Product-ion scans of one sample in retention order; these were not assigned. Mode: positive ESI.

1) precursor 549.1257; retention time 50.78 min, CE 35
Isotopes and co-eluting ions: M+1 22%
255.1309 (4.1)
301.1385 (100.0)
463.0777 (26.1)
505.1347 (5.2)
531.0793 (3.8)

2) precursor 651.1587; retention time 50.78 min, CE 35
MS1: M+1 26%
271.0714 (100.0)
433.0630 (5.5)
475.1829 (3.7)
519.1501 (68.3)
565.1721 (6.2)

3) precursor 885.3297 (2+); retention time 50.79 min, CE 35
368.1979 (9.6)
557.7139 (8.6)
739.7255 (33.6)
743.1516 (13.1)
748.2307 (20.6)
756.6528 (17.3)
846.0325 (17.3)
848.8686 (17.3)
867.5898 (100.0)
873.5529 (21.7)
1187.0615 (13.1)

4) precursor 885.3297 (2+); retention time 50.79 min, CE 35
393.3653 (4.4)
471.6991 (3.7)
489.2031 (6.7)
533.0975 (10.0)
552.4212 (4.0)
554.4709 (4.2)
619.1791 (4.0)
709.4542 (3.1)
712.6362 (3.1)
730.3184 (23.0)
731.4377 (6.4)
748.3632 (100.0)
809.3809 (12.6)
841.7300 (3.7)
844.9595 (28.6)
856.8903 (7.1)
857.6138 (7.7)
859.4312 (24.8)
867.6285 (6.8)
977.2556 (5.3)

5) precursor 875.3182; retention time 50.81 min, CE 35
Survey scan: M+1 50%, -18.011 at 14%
275.3243 (3.6)
352.3198 (3.6)
419.2271 (3.3)
438.1823 (3.4)
455.2871 (26.5)
495.1797 (4.4)
548.3174 (9.6)
565.4203 (6.0)
566.2779 (7.3)
581.4667 (8.4)
584.2237 (7.7)
599.3522 (38.3)
617.1983 (29.3)
624.2172 (3.2)
694.5401 (3.3)
728.4014 (83.3)
745.7776 (19.2)
746.4225 (100.0)
799.3101 (3.5)
813.4235 (4.5)
839.1876 (5.7)
856.6375 (13.0)
857.4178 (70.7)

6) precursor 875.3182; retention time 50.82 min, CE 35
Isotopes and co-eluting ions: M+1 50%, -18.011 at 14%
455.3771 (19.0)
456.2596 (9.9)
477.2878 (4.7)
478.2081 (3.6)
503.2746 (7.7)
566.4598 (5.9)
568.4072 (3.6)
581.2950 (8.6)
585.2661 (4.9)
599.2800 (29.7)
600.3826 (10.3)
617.3324 (13.2)
618.2871 (7.0)
710.4106 (6.0)
711.3314 (3.3)
728.2816 (60.4)
729.3007 (20.1)
746.3025 (100.0)
747.2114 (48.8)
800.5390 (3.2)
813.5924 (3.5)
831.3273 (8.6)
839.3283 (4.1)
857.3411 (55.0)
858.3384 (23.8)

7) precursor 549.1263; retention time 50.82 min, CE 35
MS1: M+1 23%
255.1968 (5.5)
301.1157 (100.0)
417.1231 (3.7)
463.0989 (25.7)
505.1630 (4.8)
531.0859 (3.7)

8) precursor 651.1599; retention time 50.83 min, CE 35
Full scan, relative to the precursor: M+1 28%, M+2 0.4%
271.0883 (100.0)
433.2006 (5.4)
475.2228 (3.6)
519.1241 (67.5)
565.1242 (6.0)

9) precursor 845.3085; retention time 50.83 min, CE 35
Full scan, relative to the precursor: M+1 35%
271.0986 (12.0)
289.0795 (15.0)
301.0403 (14.7)
309.3731 (17.5)
377.2409 (18.9)
482.5316 (14.8)
504.9864 (20.3)
531.1901 (18.9)
556.6597 (17.5)
609.1484 (14.7)
652.6879 (13.5)
659.7679 (17.5)
664.6980 (59.5)
683.3517 (14.8)
699.5290 (24.3)
715.5867 (18.9)
801.2974 (16.1)
819.7303 (14.8)
826.4006 (33.5)
827.2930 (100.0)
831.2774 (20.2)
834.4238 (17.7)

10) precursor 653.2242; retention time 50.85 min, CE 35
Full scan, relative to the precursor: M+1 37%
271.0624 (100.0)
272.0742 (89.6)
273.1450 (14.3)
291.1448 (3.7)
295.1553 (8.7)
311.0912 (9.4)
313.1673 (12.5)
323.2208 (22.5)
325.2288 (6.8)
365.2230 (5.6)
401.1688 (4.3)
431.3446 (4.8)
434.0322 (3.4)
476.1724 (6.5)
519.1789 (17.4)
520.1497 (92.1)
521.1175 (28.7)
566.0905 (10.8)
567.2228 (3.3)
587.1854 (4.3)
599.3350 (4.3)
605.1971 (4.2)
617.2017 (6.4)
623.1920 (16.4)
634.1934 (4.1)
635.2744 (13.6)

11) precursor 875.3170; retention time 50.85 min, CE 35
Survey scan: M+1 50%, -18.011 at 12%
455.3669 (24.1)
456.2287 (4.6)
463.3121 (3.0)
473.2786 (3.6)
478.2907 (3.5)
495.2820 (10.7)
503.4166 (8.0)
548.6149 (4.0)
566.5332 (9.2)
567.2086 (4.3)
581.3920 (3.8)
584.1445 (6.3)
585.3173 (3.3)
599.4081 (17.0)
600.2133 (3.4)
617.3617 (19.5)
618.3280 (9.3)
624.2632 (5.7)
711.5434 (5.5)
728.2833 (68.4)
729.4133 (38.6)
746.2851 (100.0)
747.3978 (61.1)
801.6921 (3.9)
813.3423 (4.8)
832.2677 (6.5)
857.3782 (49.4)
858.5129 (32.9)

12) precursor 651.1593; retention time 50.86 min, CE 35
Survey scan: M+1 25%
271.0613 (100.0)
433.0770 (6.0)
475.2369 (4.0)
519.2448 (65.1)
565.1938 (6.3)

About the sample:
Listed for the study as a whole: Petroselinum crispum, blank sample
Acquired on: LTQ-FT (Thermo Fisher Scientific)
Sample: treatment: cultivation shelf grown, 34S labeled; organism: Petroselinum crispum; tissue: root; cultivar: Paramount
Study: LC-MS analysis of parsley
